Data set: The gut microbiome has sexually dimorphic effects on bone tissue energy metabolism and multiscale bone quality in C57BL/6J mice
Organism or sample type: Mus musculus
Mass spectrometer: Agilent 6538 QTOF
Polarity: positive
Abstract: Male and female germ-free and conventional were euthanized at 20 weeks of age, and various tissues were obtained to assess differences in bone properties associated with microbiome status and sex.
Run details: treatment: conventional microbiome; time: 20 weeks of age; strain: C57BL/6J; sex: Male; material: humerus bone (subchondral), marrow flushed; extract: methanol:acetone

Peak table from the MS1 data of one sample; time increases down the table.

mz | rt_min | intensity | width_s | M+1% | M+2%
150.123 | 17.98 | 1.2e3 | 25 | - | -
176.986 | 18.01 | 1.2e3 | 8 | - | -
105.008 | 18.01 | 1.2e3 | 35 | - | -
425.210 | 18.01 | 1.1e3 | 10 | - | -
266.954 | 18.01 | 1.1e3 | 19 | - | -
295.188 | 18.03 | 1.3e3 | 12 | - | -
297.158 | 18.03 | 1.0e3 | 8 | - | -
106.047 | 18.05 | 1.9e3 | 223 | - | -
132.063 | 18.07 | 1.9e3 | 95 | - | -
112.987 | 18.07 | 1.8e3 | 20 | - | -
217.103 | 18.10 | 4.2e3 | 15 | - | -
106.062 | 18.10 | 1.6e3 | 207 | - | -
193.923 | 18.10 | 1.4e3 | 14 | - | -
148.991 | 18.10 | 9.7e2 | 10 | - | -
149.042 | 18.12 | 1.3e3 | 10 | - | -
156.957 | 18.12 | 1.2e3 | 16 | - | -
244.910 | 18.14 | 3.4e3 | 23 | - | -
138.101 | 18.14 | 3.3e3 | 22 | - | -
285.271 | 18.14 | 2.1e3 | 16 | - | -
150.929 | 18.14 | 1.6e3 | 5 | - | -
111.965 | 18.14 | 1.5e3 | 11 | - | -
110.941 | 18.16 | 4.2e3 | 27 | - | -
134.887 | 18.16 | 2.1e3 | 15 | - | -
126.062 | 18.16 | 1.2e3 | 14 | - | -
114.088 | 18.16 | 1.1e3 | 10 | - | -
214.910 | 18.19 | 3.3e3 | 12 | - | -
301.134 | 18.21 | 1.7e3 | 45 | - | -
116.947 | 18.23 | 9.5e2 | 15 | - | -
204.884 | 18.25 | 1.6e3 | 37 | - | -
143.991 | 18.25 | 1.3e3 | 11 | - | -
109.099 | 18.25 | 1.0e3 | 14 | - | -
158.972 | 18.28 | 2.7e3 | 65 | - | -
126.965 | 18.28 | 1.8e3 | 10 | - | -
224.909 | 18.30 | 1.2e3 | 19 | - | -
305.154 | 18.32 | 1.4e3 | 10 | - | -
149.901 | 18.35 | 2.0e3 | 25 | - | -
231.900 | 18.35 | 1.4e3 | 8 | - | -
168.933 | 18.37 | 3.2e3 | 135 | - | -
143.995 | 18.37 | 1.7e3 | 41 | - | -
226.901 | 18.39 | 1.8e3 | 27 | - | -
